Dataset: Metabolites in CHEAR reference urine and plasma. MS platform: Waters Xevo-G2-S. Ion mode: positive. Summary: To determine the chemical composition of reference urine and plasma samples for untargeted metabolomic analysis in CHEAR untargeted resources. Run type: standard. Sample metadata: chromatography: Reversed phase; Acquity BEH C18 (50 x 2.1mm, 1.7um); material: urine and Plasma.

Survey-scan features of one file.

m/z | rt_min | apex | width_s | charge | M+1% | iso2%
178.984 | 4.45 | 2.5e2 | 9 | - | - | -
261.921 | 4.45 | 2.2e2 | 7 | - | - | -
275.947 | 4.45 | 1.8e2 | 7 | - | - | -
365.154 | 4.45 | 1.5e2 | 4 | - | - | -
432.272 | 4.47 | 6.0e2 | 16 | - | - | -
537.527 | 4.47 | 3.9e2 | 9 | - | - | -
556.287 | 4.47 | 3.8e2 | 9 | - | - | -
139.000 | 4.47 | 3.8e2 | 11 | - | - | -
429.396 | 4.47 | 3.5e2 | 14 | - | - | -
170.092 | 4.47 | 3.2e2 | 6 | - | - | -
327.197 | 4.47 | 3.0e2 | 10 | - | - | -
193.922 | 4.49 | 5.0e2 | 8 | - | - | -
226.955 | 4.49 | 4.1e2 | 19 | - | - | -
184.978 | 4.49 | 3.7e2 | 14 | - | - | -
142.960 | 4.49 | 2.6e2 | 9 | - | - | -
236.935 | 4.49 | 2.0e2 | 13 | - | - | -
337.108 | 4.50 | 4.9e2 | 9 | - | - | -
388.239 | 4.50 | 4.6e2 | 7 | - | - | -
130.068 | 4.50 | 4.4e2 | 8 | - | - | -
520.341 | 4.50 | 4.0e2 | 12 | - | - | -
338.356 | 4.50 | 3.0e2 | 16 | - | - | -
414.787 | 4.50 | 2.7e2 | 12 | - | - | -
225.129 | 4.50 | 1.8e2 | 9 | - | - | -
398.819 | 4.50 | 1.7e2 | 7 | - | - | -
167.995 | 4.50 | 1.5e2 | 7 | - | - | -
105.951 | 4.52 | 7.2e2 | 9 | - | - | -
184.984 | 4.52 | 6.2e2 | 28 | - | - | -
304.889 | 4.52 | 5.2e2 | 8 | - | - | -
388.252 | 4.52 | 4.2e2 | 14 | - | - | -
236.962 | 4.52 | 3.4e2 | 6 | - | - | -
404.834 | 4.52 | 3.4e2 | 23 | - | - | -
222.121 | 4.52 | 3.1e2 | 9 | - | - | -
123.084 | 4.52 | 2.6e2 | 11 | - | - | -
198.186 | 4.52 | 2.2e2 | 11 | - | - | -
332.331 | 4.52 | 2.1e2 | 10 | - | - | -
182.953 | 4.54 | 7.6e2 | 11 | - | - | -
282.917 | 4.54 | 6.9e2 | 14 | - | - | -
92.965 | 4.54 | 6.0e2 | 7 | - | - | -
313.876 | 4.54 | 5.8e2 | 12 | - | - | -
230.143 | 4.54 | 5.6e2 | 5 | - | - | -
280.100 | 4.54 | 4.8e2 | 27 | - | - | -
236.940 | 4.54 | 4.2e2 | 13 | - | - | -
141.988 | 4.54 | 3.2e2 | 8 | - | - | -
565.579 | 4.54 | 2.7e2 | 6 | - | - | -
336.867 | 4.54 | 1.8e2 | 10 | - | - | -
273.171 | 4.55 | 3.3e2 | 21 | - | - | -
313.864 | 4.55 | 2.5e2 | 12 | - | - | -
384.814 | 4.55 | 2.4e2 | 13 | - | - | -
138.993 | 4.57 | 5.8e2 | 25 | - | - | -
425.273 | 4.57 | 5.6e2 | 32 | - | - | -
432.281 | 4.57 | 5.4e2 | 16 | - | - | -
145.977 | 4.57 | 3.1e2 | 16 | - | - | -
426.288 | 4.57 | 2.7e2 | 8 | - | - | -
537.535 | 4.59 | 6.6e2 | 8 | - | - | -
239.929 | 4.59 | 5.4e2 | 13 | - | - | -
89.509 | 4.59 | 3.9e2 | 14 | - | - | -
313.236 | 4.59 | 3.0e2 | 11 | - | - | -
420.342 | 4.59 | 2.5e2 | 11 | - | - | -
239.940 | 4.60 | 5.1e2 | 7 | - | - | -
195.121 | 4.60 | 4.0e2 | 20 | - | - | -
384.350 | 4.60 | 3.2e2 | 22 | - | - | -
274.051 | 4.62 | 4.6e2 | 16 | - | - | -
133.058 | 4.62 | 4.6e2 | 16 | - | - | -
388.257 | 4.62 | 4.1e2 | 9 | - | - | -
564.352 | 4.62 | 3.8e2 | 6 | - | - | -
125.981 | 4.62 | 3.8e2 | 5 | - | - | -
199.182 | 4.62 | 3.0e2 | 8 | - | - | -
74.097 | 4.62 | 2.6e2 | 7 | - | - | -
111.519 | 4.62 | 2.4e2 | 12 | - | - | -
123.078 | 4.62 | 2.3e2 | 9 | - | - | -
92.035 | 4.62 | 2.1e2 | 14 | - | - | -
388.270 | 4.62 | 1.7e2 | 12 | - | - | -
92.966 | 4.64 | 6.2e2 | 49 | - | - | -
273.163 | 4.64 | 4.4e2 | 10 | - | - | -
520.332 | 4.64 | 3.4e2 | 37 | - | - | -
313.893 | 4.64 | 2.8e2 | 12 | - | - | -
128.143 | 4.64 | 2.8e2 | 24 | - | - | -
179.062 | 4.64 | 2.4e2 | 12 | - | - | -
138.985 | 4.64 | 1.9e2 | 9 | - | - | -
337.097 | 4.66 | 4.1e2 | 7 | - | - | -
393.205 | 4.66 | 4.1e2 | 16 | - | - | -
293.857 | 4.66 | 3.4e2 | 18 | - | - | -
182.186 | 4.66 | 2.8e2 | 6 | - | - | -
334.860 | 4.66 | 2.0e2 | 8 | - | - | -
414.796 | 4.66 | 2.0e2 | 8 | - | - | -
425.310 | 4.66 | 1.7e2 | 10 | - | - | -
262.897 | 4.68 | 7.6e2 | 20 | - | - | -
523.859 | 4.68 | 5.1e2 | 21 | - | - | -
142.963 | 4.68 | 4.1e2 | 13 | - | - | -
218.972 | 4.68 | 3.3e2 | 16 | - | - | -
384.810 | 4.68 | 3.2e2 | 10 | - | - | -
283.880 | 4.68 | 3.1e2 | 11 | - | - | -
131.166 | 4.68 | 2.6e2 | 7 | - | - | -
112.014 | 4.68 | 2.1e2 | 7 | - | - | -
170.096 | 4.69 | 6.0e2 | 21 | - | - | -
406.329 | 4.69 | 4.8e2 | 21 | - | - | -
131.538 | 4.69 | 4.6e2 | 12 | - | - | -
362.826 | 4.69 | 3.6e2 | 6 | - | - | -
184.999 | 4.69 | 3.5e2 | 10 | - | - | -
336.879 | 4.69 | 3.4e2 | 8 | - | - | -
